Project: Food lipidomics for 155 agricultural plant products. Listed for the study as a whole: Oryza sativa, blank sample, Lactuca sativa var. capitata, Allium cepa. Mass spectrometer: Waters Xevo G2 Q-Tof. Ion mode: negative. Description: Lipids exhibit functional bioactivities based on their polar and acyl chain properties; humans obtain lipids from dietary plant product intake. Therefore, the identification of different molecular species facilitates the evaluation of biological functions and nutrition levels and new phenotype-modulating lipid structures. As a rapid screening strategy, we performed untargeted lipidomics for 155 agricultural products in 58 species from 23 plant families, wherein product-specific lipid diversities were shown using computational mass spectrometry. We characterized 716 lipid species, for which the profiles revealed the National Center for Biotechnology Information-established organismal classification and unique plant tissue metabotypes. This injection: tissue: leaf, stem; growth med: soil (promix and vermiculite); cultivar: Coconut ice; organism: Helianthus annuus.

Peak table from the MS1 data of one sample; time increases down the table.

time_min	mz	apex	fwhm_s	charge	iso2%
5.54	1021.582	2.1e2	5	-	-
5.54	322.717	2.0e2	6	-	-
5.54	958.538	1.9e2	4	-	-
5.54	1001.555	1.5e2	7	-	-
5.56	978.550	6.9e2	5	-	-
5.56	987.568	6.6e2	6	1	-
5.56	1424.996	6.1e2	5	-	-
5.56	1423.985	4.1e2	4	-	-
5.56	962.549	3.3e2	4	-	-
5.56	134.895	2.0e2	9	-	-
5.57	691.431	5.5e2	5	-	-
5.57	1425.983	4.9e2	3	1	-
5.57	1019.561	2.0e2	6	-	-
5.58	995.576	4.8e2	4	-	-
5.58	535.465	2.4e2	7	-	-
5.58	980.541	2.4e2	4	-	-
5.58	1588.020	1.8e2	4	-	-
5.60	863.648	3.6e2	3	-	-
5.60	896.561	2.8e2	7	-	-
5.60	889.666	1.7e2	5	-	-
5.61	697.490	3.1e2	3	-	-
5.61	956.522	3.0e2	3	-	-
5.61	692.425	2.7e2	5	-	-
5.61	802.570	2.4e2	8	-	-
5.61	940.707	1.9e2	3	-	-
5.62	862.676	4.5e2	3	-	-
5.62	933.625	1.8e2	6	-	-
5.62	684.624	6.2e2	6	1	-
5.63	870.623	4.0e2	9	-	-
5.63	715.628	2.3e2	3	-	-
5.63	929.516	2.0e2	2	-	-
5.63	869.616	2.0e2	6	-	-
5.64	876.652	2.9e2	2	-	-
5.65	843.607	5.6e2	4	-	-
5.65	549.495	3.0e2	6	-	-
5.66	650.605	4.2e2	4	-	-
5.66	144.882	3.1e2	7	-	-
5.66	769.634	2.8e2	7	-	-
5.66	142.885	2.4e2	10	-	-
5.66	924.646	2.1e2	5	-	-
5.68	713.606	4.9e2	8	-	-
5.68	669.455	3.9e2	12	-	-
5.68	768.625	2.8e2	5	-	-
5.68	820.643	2.5e2	4	-	-
5.70	695.471	7.0e2	9	-	-
5.70	879.661	6.7e2	6	-	-
5.70	872.617	2.8e2	6	-	-
5.70	827.629	1.5e2	6	-	-
5.72	976.746	5.8e2	7	-	-
5.72	860.475	3.1e2	6	-	-
5.73	693.456	6.3e2	15	-	-
5.73	670.455	2.8e2	7	-	-
5.73	883.552	1.9e2	7	-	-
5.73	322.712	1.8e2	6	-	-
5.74	1032.705	2.3e2	5	-	-
5.75	320.712	2.3e2	5	-	-
5.76	1031.680	5.1e2	6	-	-
5.76	672.476	3.9e2	6	-	-
5.76	1295.133	3.4e2	4	-	-
5.76	910.679	2.5e2	4	-	-
5.77	887.659	5.8e2	6	-	-
5.77	1063.702	2.9e2	3	-	-
5.78	922.594	2.4e2	7	-	-
5.79	899.672	1.7e2	3	-	-
5.80	860.615	2.3e2	1	-	-
5.80	134.038	2.2e2	3	-	-
5.80	1064.724	2.1e2	4	-	-
5.80	503.444	3.9e2	5	-	-
5.81	694.450	3.9e2	3	-	-
5.81	1125.685	3.6e2	2	-	-
5.81	843.582	2.1e2	4	-	-
5.81	322.713	2.1e2	2	-	-
5.81	809.606	2.0e2	4	-	-
5.81	696.453	2.6e2	3	-	-
5.81	137.036	2.0e2	2	-	-
5.81	875.614	1.8e2	4	-	-
5.81	935.719	1.8e2	2	-	-
5.81	985.710	1.7e2	3	-	-
5.81	940.708	3.0e2	3	-	-
5.81	1096.742	2.6e2	2	-	-
5.81	1131.704	2.6e2	3	-	-
5.81	691.447	2.3e2	5	-	-
5.81	911.581	1.5e2	4	-	-
5.82	697.488	3.4e2	4	-	-
5.82	954.721	2.9e2	2	-	-
5.82	485.283	2.8e2	2	-	-
5.82	884.649	2.1e2	3	-	-
5.82	495.477	5.9e2	4	-	-
5.82	898.647	5.5e2	1	-	-
5.82	872.622	5.1e2	1	1	-
5.83	159.975	3.1e2	2	-	-
5.83	868.620	2.7e2	4	-	-
5.83	197.812	2.3e2	3	-	-
5.83	885.653	2.1e2	2	-	-
5.83	670.444	1.9e2	3	-	-
5.83	124.051	1.6e2	7	-	-
5.83	1070.712	2.6e2	2	-	-
5.83	123.053	2.1e2	2	-	-
5.83	110.041	1.7e2	3	-	-
5.84	940.695	3.7e2	2	-	-
5.84	144.882	3.6e2	3	-	-
5.84	1096.713	1.7e2	1	-	-
5.84	897.566	1.6e2	2	-	-
5.84	720.617	4.6e2	2	-	-
5.84	952.693	3.9e2	2	-	-
5.84	911.677	2.0e2	3	-	-
5.84	940.530	1.9e2	2	-	-
5.85	843.628	6.2e2	5	-	-
5.85	800.536	1.6e2	2	-	-
5.85	887.664	5.0e2	4	-	-
5.85	698.626	4.5e2	4	-	-
5.85	697.477	4.3e2	5	-	-
5.85	802.551	3.2e2	9	-	-
5.85	730.653	2.5e2	2	-	-
5.85	106.042	2.0e2	2	-	-
5.85	1132.706	1.9e2	3	-	-
5.86	869.641	6.5e2	2	-	-
5.86	693.457	5.9e2	4	-	-
5.86	856.586	3.4e2	2	-	-
5.86	848.626	2.9e2	2	-	-
5.86	324.711	2.3e2	2	-	-
5.86	766.659	1.8e2	2	-	-
5.86	771.418	1.6e2	1	-	-
5.87	746.628	7.0e2	2	1	-
5.87	939.527	4.3e2	2	-	-
5.87	844.626	4.0e2	3	-	-
5.87	890.687	3.2e2	5	-	-
5.87	873.632	1.7e2	2	-	-
5.87	720.620	6.9e2	2	-	-
5.87	917.697	5.0e2	1	1	-
5.87	721.611	2.7e2	2	-	-
5.87	891.664	2.2e2	2	-	-
5.87	1014.682	1.6e2	3	1	-
5.87	688.601	1.6e2	3	-	-
5.88	520.518	3.4e2	2	-	-
5.88	322.721	1.5e2	4	-	-
5.88	952.697	4.0e2	2	-	-
5.88	887.676	2.7e2	3	-	-
5.88	952.515	2.2e2	1	-	-
5.88	941.692	1.9e2	3	-	-
5.89	847.619	6.2e2	3	-	-
5.89	144.882	3.3e2	1	-	-
5.89	840.595	2.5e2	3	-	-
5.89	1230.162	1.7e2	2	-	-
5.89	781.610	4.2e2	4	-	-
5.90	683.634	3.5e2	3	-	-
5.91	724.651	3.8e2	4	-	-
5.91	793.599	3.5e2	4	-	-
5.91	698.493	1.7e2	5	-	-
5.91	142.880	1.5e2	4	-	-
5.92	519.517	7.0e2	3	-	-
5.92	854.623	5.1e2	6	-	-
5.92	696.470	4.8e2	10	-	-
5.92	180.840	6.6e2	9	-	-
5.92	695.642	5.8e2	5	-	-
5.92	855.620	4.8e2	7	-	-
5.92	758.644	4.7e2	5	-	-
5.92	798.640	4.5e2	4	-	-
5.92	732.619	3.8e2	6	1	-
5.92	792.597	3.5e2	6	-	-
5.92	123.058	1.5e2	5	-	-
5.93	868.608	3.2e2	9	-	-
5.95	856.627	4.3e2	8	-	-
5.96	696.642	1.7e2	4	-	-
5.99	669.447	5.7e2	6	-	-
5.99	839.626	1.8e2	6	-	-
5.99	914.663	1.7e2	7	-	-
6.00	836.622	3.3e2	6	-	-
6.00	142.882	2.7e2	4	-	-
6.01	520.520	3.7e2	7	-	-
6.01	626.504	2.4e2	6	-	-
6.02	924.602	5.8e2	7	-	-
6.02	983.732	4.4e2	7	1	-
6.02	811.628	3.7e2	7	-	-
6.02	925.594	3.0e2	6	-	-
6.02	106.040	1.9e2	8	-	-
6.03	952.511	4.5e2	4	-	-
6.03	875.640	2.8e2	4	-	-
6.03	437.441	2.2e2	6	-	-
6.03	148.048	1.8e2	5	-	-
6.03	911.610	1.7e2	5	-	-
6.04	580.455	4.0e2	4	-	-
6.04	894.623	3.9e2	5	-	-
6.04	437.434	3.2e2	4	-	-
6.04	848.626	2.4e2	5	-	-
6.07	946.589	2.1e2	5	-	-
6.08	677.453	2.8e2	7	-	-
6.09	900.650	4.5e2	2	-	-
6.09	858.646	6.9e2	2	-	-
6.09	672.469	5.2e2	6	-	-
6.09	730.644	2.3e2	2	-	-
6.10	747.604	2.5e2	7	-	-
6.10	137.007	2.1e2	4	-	-
6.10	889.633	2.0e2	6	-	-
6.10	195.813	1.8e2	4	-	-
6.11	669.459	4.3e2	2	1	-
6.11	694.447	3.7e2	6	-	-
6.11	697.472	3.7e2	6	-	-
6.11	1081.751	2.7e2	4	-	-
6.11	842.594	2.4e2	2	-	-
